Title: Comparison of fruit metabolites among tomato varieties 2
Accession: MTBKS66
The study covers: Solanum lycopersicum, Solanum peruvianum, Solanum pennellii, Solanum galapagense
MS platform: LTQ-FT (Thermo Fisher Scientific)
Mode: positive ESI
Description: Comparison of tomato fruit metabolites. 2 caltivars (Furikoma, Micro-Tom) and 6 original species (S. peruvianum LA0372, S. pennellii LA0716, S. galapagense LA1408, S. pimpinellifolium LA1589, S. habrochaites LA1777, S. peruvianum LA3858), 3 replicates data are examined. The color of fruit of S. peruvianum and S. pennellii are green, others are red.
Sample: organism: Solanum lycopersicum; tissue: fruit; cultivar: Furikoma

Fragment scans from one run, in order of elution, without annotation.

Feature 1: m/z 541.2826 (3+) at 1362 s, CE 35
DOMINANT, above 50% of base peak: 736.5678 | INTERMEDIATE, 10-50%: 491.3176 | MINOR, below 10%: 497.8802, 509.7236, 525.6786, 680.2778

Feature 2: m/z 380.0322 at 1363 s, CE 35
DOMINANT, above 50% of base peak: 311.9149

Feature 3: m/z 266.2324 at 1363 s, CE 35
DOMINANT, above 50% of base peak: 202.0414, 237.9537 | MINOR, below 10%: 138.0374, 166.1161, 166.9995, 174.0430, 195.0679, 203.0645, 222.9485, 225.1771, 238.9694, 248.2074, 250.9284, 257.9846

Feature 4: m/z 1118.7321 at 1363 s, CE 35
DOMINANT, above 50% of base peak: 666.1081 | INTERMEDIATE, 10-50%: 369.8394, 938.3322, 987.9512

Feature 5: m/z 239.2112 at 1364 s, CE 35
DOMINANT, above 50% of base peak: 220.8640 | INTERMEDIATE, 10-50%: 109.1209, 145.1203, 146.0930, 166.9671, 185.1031, 201.7823, 203.0064, 211.2189, 223.2226 | MINOR, below 10%: 79.1087, 141.1825, 147.1457, 149.0371, 154.0380, 171.0394, 193.1317, 195.0943, 203.9874, 204.9688, 208.2359, 213.0423, 217.9820

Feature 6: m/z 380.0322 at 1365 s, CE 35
DOMINANT, above 50% of base peak: 311.9338

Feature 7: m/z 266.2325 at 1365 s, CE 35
DOMINANT, above 50% of base peak: 201.9540, 237.9716 | MINOR, below 10%: 137.9918, 166.0831, 167.1886, 174.0168, 175.0405, 195.1624, 203.0851, 206.1057, 220.2240, 223.0828, 238.9959, 248.2301, 248.9542, 251.0249

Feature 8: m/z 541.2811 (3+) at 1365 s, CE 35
DOMINANT, above 50% of base peak: 736.5145 | INTERMEDIATE, 10-50%: 491.3922 | MINOR, below 10%: 497.8623, 509.6739, 525.7116, 680.0854

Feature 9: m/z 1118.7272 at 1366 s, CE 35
DOMINANT, above 50% of base peak: 669.1440, 1049.9719 | INTERMEDIATE, 10-50%: 980.0872, 981.6110

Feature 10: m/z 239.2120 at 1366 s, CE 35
DOMINANT, above 50% of base peak: 133.0588, 192.8696, 217.1031, 221.0591, 223.0647 | INTERMEDIATE, 10-50%: 88.9959, 125.0093, 158.9297, 163.1523, 167.9989, 169.0791, 199.1863, 203.2582, 208.1790, 211.0645 | MINOR, below 10%: 108.9634, 117.0554, 131.1059, 143.1658, 155.1875, 165.9816, 171.1593, 173.1156, 173.8314, 194.9337, 198.1848, 201.0641, 202.0512, 217.9321

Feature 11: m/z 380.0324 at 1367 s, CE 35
DOMINANT, above 50% of base peak: 311.9286

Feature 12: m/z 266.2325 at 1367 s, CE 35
DOMINANT, above 50% of base peak: 238.0530 | INTERMEDIATE, 10-50%: 202.0827, 249.2137 | MINOR, below 10%: 119.1515, 138.0883, 166.1632, 167.1329, 174.0345, 194.9568, 219.8851, 223.0745, 224.9880, 239.1405, 250.9466

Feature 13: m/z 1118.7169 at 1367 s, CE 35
DOMINANT, above 50% of base peak: 1100.5592 | INTERMEDIATE, 10-50%: 837.2791

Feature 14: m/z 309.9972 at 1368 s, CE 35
DOMINANT, above 50% of base peak: 246.1121, 282.0777 | INTERMEDIATE, 10-50%: 202.0699, 203.9838, 244.0577, 267.9470 | MINOR, below 10%: 174.9388, 177.1150, 209.2484, 210.1622, 211.1206, 225.0612, 239.9297, 245.1896, 247.1740

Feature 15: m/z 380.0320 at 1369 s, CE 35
DOMINANT, above 50% of base peak: 311.9430

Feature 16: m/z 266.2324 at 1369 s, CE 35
DOMINANT, above 50% of base peak: 202.0022, 238.0092 | MINOR, below 10%: 119.1289, 166.0877, 167.1586, 173.0031, 174.1268, 195.1499, 202.9339, 222.9552, 238.9505, 249.1535, 251.0882, 257.9111

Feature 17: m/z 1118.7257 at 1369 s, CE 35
DOMINANT, above 50% of base peak: 618.0416, 642.8865, 750.3489 | INTERMEDIATE, 10-50%: 486.3014, 777.2776, 1005.4939, 1099.9965

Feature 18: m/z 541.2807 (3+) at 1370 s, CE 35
DOMINANT, above 50% of base peak: 736.5036 | INTERMEDIATE, 10-50%: 491.3994 | MINOR, below 10%: 497.9169, 509.6425, 525.6828, 680.0136, 737.3972

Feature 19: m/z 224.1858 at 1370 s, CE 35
DOMINANT, above 50% of base peak: 207.0447 | INTERMEDIATE, 10-50%: 154.1777, 167.9326, 177.9773, 182.1653, 182.9436, 197.0910, 208.1548 | MINOR, below 10%: 107.1327, 147.0232, 153.0016, 159.0117, 161.0016, 166.2177, 187.9256, 189.2000, 193.2220, 196.0093, 199.0197, 200.8914, 209.2500

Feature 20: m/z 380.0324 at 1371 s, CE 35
DOMINANT, above 50% of base peak: 311.9465

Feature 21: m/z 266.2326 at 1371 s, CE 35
DOMINANT, above 50% of base peak: 201.9554, 237.9363 | MINOR, below 10%: 138.0156, 166.1338, 167.1598, 174.0456, 175.0017, 195.1747, 202.9890, 225.1242, 230.1669, 248.0071, 249.2138, 250.9783, 257.8177

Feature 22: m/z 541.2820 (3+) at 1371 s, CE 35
DOMINANT, above 50% of base peak: 736.2734, 736.8745 | INTERMEDIATE, 10-50%: 491.3917, 509.7786 | MINOR, below 10%: 482.0679, 497.7170, 525.6554, 626.1942, 680.0802, 737.5223

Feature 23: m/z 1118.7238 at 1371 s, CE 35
DOMINANT, above 50% of base peak: 682.4273, 806.7099, 1100.7043

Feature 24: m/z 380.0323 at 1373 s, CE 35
DOMINANT, above 50% of base peak: 311.9178

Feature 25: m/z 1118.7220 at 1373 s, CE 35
DOMINANT, above 50% of base peak: 725.0181, 1054.5669, 1100.6167

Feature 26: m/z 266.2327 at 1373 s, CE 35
DOMINANT, above 50% of base peak: 201.9410, 237.9937 | INTERMEDIATE, 10-50%: 166.1726, 167.1207, 174.1019 | MINOR, below 10%: 175.0124, 178.1928, 195.1457, 203.0342, 223.1137, 224.9994, 238.9763, 247.9240, 257.7547

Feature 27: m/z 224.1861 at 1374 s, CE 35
DOMINANT, above 50% of base peak: 182.9422, 207.1849 | INTERMEDIATE, 10-50%: 154.0196, 160.9562, 188.1010, 189.0974, 190.1303, 197.0743, 206.2100, 208.0377 | MINOR, below 10%: 126.1142, 155.1309, 158.9291, 178.0675, 182.0290, 195.0515, 196.1586, 199.1550

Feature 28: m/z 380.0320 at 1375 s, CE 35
DOMINANT, above 50% of base peak: 311.9095

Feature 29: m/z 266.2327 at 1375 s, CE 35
DOMINANT, above 50% of base peak: 201.9885, 238.0400 | INTERMEDIATE, 10-50%: 165.9734, 174.1614 | MINOR, below 10%: 119.0256, 137.9563, 167.0629, 175.0882, 220.8914, 248.0443, 249.2691, 250.9584, 257.1586

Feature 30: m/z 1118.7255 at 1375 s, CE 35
DOMINANT, above 50% of base peak: 926.0101, 997.0259, 1081.8546, 1086.6316

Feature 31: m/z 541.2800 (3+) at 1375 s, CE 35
DOMINANT, above 50% of base peak: 736.5029 | INTERMEDIATE, 10-50%: 491.3544 | MINOR, below 10%: 497.9204, 509.7665, 525.4041, 582.7780, 680.0535, 737.4335

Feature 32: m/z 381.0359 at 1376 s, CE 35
DOMINANT, above 50% of base peak: 312.9906 | INTERMEDIATE, 10-50%: 311.9736

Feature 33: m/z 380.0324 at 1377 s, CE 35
DOMINANT, above 50% of base peak: 311.8954

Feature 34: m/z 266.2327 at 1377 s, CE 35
DOMINANT, above 50% of base peak: 202.0625, 237.9260 | MINOR, below 10%: 119.0806, 138.0857, 166.0782, 167.1287, 174.0784, 195.1911, 202.9488, 220.2758, 248.1607, 249.2076

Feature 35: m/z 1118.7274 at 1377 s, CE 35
DOMINANT, above 50% of base peak: 668.4810, 1100.5100 | INTERMEDIATE, 10-50%: 954.6962, 989.9412, 1002.3627, 1058.6145

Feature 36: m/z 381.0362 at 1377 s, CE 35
DOMINANT, above 50% of base peak: 312.9230 | INTERMEDIATE, 10-50%: 311.9273

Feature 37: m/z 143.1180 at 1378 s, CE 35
DOMINANT, above 50% of base peak: 102.0410, 125.0932 | INTERMEDIATE, 10-50%: 71.0199, 97.0982 | MINOR, below 10%: 83.0970, 85.1171, 99.0460, 107.1047, 115.1090, 119.9493, 134.0841

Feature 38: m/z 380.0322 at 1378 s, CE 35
DOMINANT, above 50% of base peak: 311.9074

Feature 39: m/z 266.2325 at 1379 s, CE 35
DOMINANT, above 50% of base peak: 202.0390, 238.0009 | INTERMEDIATE, 10-50%: 166.0649 | MINOR, below 10%: 138.0744, 166.9977, 174.0370, 195.1384, 202.9837, 221.1396, 223.0631, 248.2365, 249.0693, 251.1019

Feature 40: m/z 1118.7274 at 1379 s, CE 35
DOMINANT, above 50% of base peak: 1086.4209, 1101.5271
